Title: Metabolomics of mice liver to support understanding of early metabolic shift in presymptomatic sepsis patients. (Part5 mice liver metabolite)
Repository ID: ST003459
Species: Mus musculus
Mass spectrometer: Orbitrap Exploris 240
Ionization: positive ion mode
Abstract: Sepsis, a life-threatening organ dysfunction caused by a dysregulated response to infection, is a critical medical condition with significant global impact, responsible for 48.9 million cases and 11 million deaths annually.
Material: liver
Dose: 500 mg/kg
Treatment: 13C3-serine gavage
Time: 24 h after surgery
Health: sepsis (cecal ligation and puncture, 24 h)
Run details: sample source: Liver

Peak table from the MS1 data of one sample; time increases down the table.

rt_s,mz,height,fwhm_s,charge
635,761.589,9.1e4,5,-
635,213.185,9.0e4,20,-
636,488.325,8.0e5,5,1
636,408.368,5.8e5,5,1
636,493.280,2.4e5,5,-
636,97.101,9.6e4,37,-
636,515.262,2.9e5,5,-
636,531.236,1.5e5,3,-
636,391.342,1.1e5,3,-
637,379.238,5.0e5,5,1
637,250.086,2.8e5,5,-
637,362.212,1.6e5,5,-
637,701.409,1.3e5,144,-
637,384.193,1.3e5,3,-
637,572.453,1.2e5,3,-
637,135.080,1.2e5,7,-
637,244.191,9.0e4,43,-
637,440.869,8.9e4,8,-
638,546.355,3.3e5,5,-
638,457.401,9.2e4,3,-
638,189.112,1.0e5,116,-
638,441.330,1.0e5,5,-
638,223.169,8.4e4,11,-
639,194.115,6.6e5,6,-
639,155.107,5.2e5,8,-
639,188.128,2.6e5,6,-
639,173.117,2.2e5,10,-
639,341.209,2.0e5,5,-
639,352.246,1.6e5,4,-
639,361.306,1.3e5,3,-
639,125.096,1.2e5,32,-
639,142.123,1.1e5,7,-
639,733.551,1.1e5,8,-
639,137.096,1.1e5,50,-
639,303.253,1.1e6,5,1
639,285.242,9.6e5,5,1
639,172.133,8.5e5,6,1
639,468.389,4.8e5,7,-
639,320.279,1.4e5,3,-
639,771.476,1.2e5,4,-
639,187.133,1.1e5,8,-
641,749.463,1.5e5,4,-
641,776.573,1.2e5,10,-
641,521.829,9.5e4,24,-
641,89.071,1.0e5,52,-
642,727.450,2.0e5,7,2
643,452.395,7.5e5,5,1
643,532.351,6.7e5,5,1
643,732.547,2.3e5,5,-
643,261.221,1.8e5,6,-
643,279.232,1.4e5,20,-
643,457.350,1.1e5,3,-
643,559.289,9.0e4,4,-
643,467.875,8.5e4,22,-
643,401.337,2.1e5,4,-
644,705.437,3.2e5,5,2
644,688.521,3.1e5,5,-
645,512.795,8.5e4,16,-
646,644.494,4.4e5,6,1
646,683.424,3.4e5,5,2
646,325.199,1.1e5,32,-
646,760.463,1.1e5,13,-
647,491.309,8.5e4,9,-
647,485.811,9.8e5,3,-
647,503.822,5.3e5,3,-
647,600.468,5.2e5,5,1
647,294.920,3.2e5,3,-
648,661.411,4.4e5,6,2
648,477.300,8.9e4,8,-
648,297.279,8.3e4,34,-
649,556.442,6.2e5,5,1
649,662.414,1.6e5,5,-
649,496.421,7.3e5,5,1
649,529.382,1.1e5,5,-
649,319.284,8.3e4,27,-
650,639.398,6.1e5,6,2
650,576.378,3.7e5,5,-
651,512.416,5.9e5,5,1
651,503.822,3.8e5,3,-
651,507.793,2.7e5,7,-
651,469.393,1.2e5,17,-
651,507.369,9.9e4,5,-
651,323.916,8.8e4,136,-
651,327.078,8.3e4,32,-
651,617.385,8.1e5,6,2
651,281.247,1.7e5,13,-
651,504.389,9.3e4,12,-
651,369.428,9.3e4,60,-
651,151.112,9.1e4,49,-
651,332.860,8.9e4,43,-
651,143.070,8.2e4,7,-
652,716.516,1.4e5,5,-
652,602.429,9.0e4,4,-
653,485.355,1.1e5,4,-
653,267.231,1.0e5,45,-
653,595.371,8.2e5,6,2
653,424.363,3.1e5,7,-
653,463.343,1.8e5,5,2
653,565.855,9.3e4,16,-
654,368.425,3.4e5,67,-
654,672.490,1.6e5,12,-
654,358.308,1.1e5,10,-
655,573.358,8.7e5,6,2
655,336.326,3.2e5,11,-
655,380.337,1.4e5,20,-
655,420.319,1.0e5,59,-
655,89.085,8.5e4,6,-
655,257.247,8.3e4,19,-
655,503.822,1.1e6,3,-
655,294.920,8.6e5,3,-
655,471.796,7.3e5,5,-
655,470.812,5.0e5,5,-
655,507.794,4.1e5,4,-
655,521.772,3.5e5,4,-
655,441.330,1.7e5,5,2
655,481.817,1.0e5,44,-
655,580.417,9.1e4,6,-
655,183.174,8.2e4,5,-
656,114.066,8.8e4,20,-
657,540.447,3.7e5,5,1
657,620.404,2.3e5,5,-
657,628.463,2.1e5,6,-
657,694.496,1.3e5,64,-
657,820.600,1.1e5,3,-
657,287.149,8.2e4,37,-
657,558.403,8.2e4,6,-
657,421.340,1.2e5,3,-
657,503.887,1.2e5,18,-
657,291.232,8.5e4,5,-
658,551.345,8.9e5,6,2
658,399.359,5.1e5,5,1
659,397.304,1.0e5,4,-
659,584.437,2.5e5,6,1
659,776.572,1.9e5,5,1
659,468.290,1.3e5,5,-
659,365.303,1.0e5,28,-
660,529.332,7.3e5,6,2
660,354.270,1.0e5,32,-
660,469.295,9.8e4,5,-
660,536.390,9.1e4,8,-
660,492.364,9.1e4,5,-
661,732.546,3.5e5,5,1
661,514.376,1.0e5,12,-
661,609.380,9.5e4,51,-
661,255.158,8.3e4,16,-
661,584.473,2.1e5,5,-
661,477.301,1.0e5,27,-
661,99.080,9.3e4,21,-
662,507.319,6.1e5,7,2
662,255.232,4.2e5,7,1
662,664.429,1.4e5,3,-
662,272.258,9.7e4,29,-
663,253.214,6.8e5,5,1
663,688.521,4.8e5,5,1
663,237.221,1.9e5,6,-
664,644.494,6.1e5,5,1
664,485.306,3.1e5,7,-
664,952.578,2.1e5,6,1
665,496.385,1.8e5,6,-
665,127.112,8.6e4,9,-
665,461.363,8.6e4,12,-
665,522.355,1.0e6,5,1
666,600.468,8.4e5,5,1
666,414.270,2.9e5,12,-
666,708.456,1.2e5,5,-
666,628.500,1.1e5,4,-
666,649.303,9.4e4,65,-
667,496.340,2.3e5,5,1
667,393.291,1.1e5,12,-
667,908.552,3.0e5,5,1
668,556.442,9.2e5,5,1
668,71.086,2.7e5,17,-
668,358.368,1.6e5,5,-
668,422.327,8.6e4,9,-
668,413.266,9.9e5,12,-
668,429.240,1.8e5,10,-
668,452.358,1.1e5,11,-
668,352.321,9.2e4,5,-
668,84.044,8.8e4,151,-
668,350.947,8.2e4,43,-
669,392.288,7.2e5,12,-
669,864.526,3.5e5,6,1
669,150.027,1.1e5,96,-
669,286.274,8.7e4,7,-
669,564.359,8.2e4,5,-
670,312.363,2.0e5,11,-
670,86.060,8.7e4,26,-
670,746.563,1.3e5,6,-
670,167.034,8.6e4,8,-
670,512.795,8.3e4,57,-
671,820.499,4.0e5,6,1
672,292.285,3.5e5,5,-
672,584.437,2.7e5,6,1
672,297.241,2.0e5,7,-
672,637.305,2.7e5,5,1
672,512.316,1.4e5,4,-
672,407.336,1.2e5,3,-
672,587.366,9.9e4,29,-
672,144.066,9.2e4,138,-
673,380.337,9.3e5,5,1
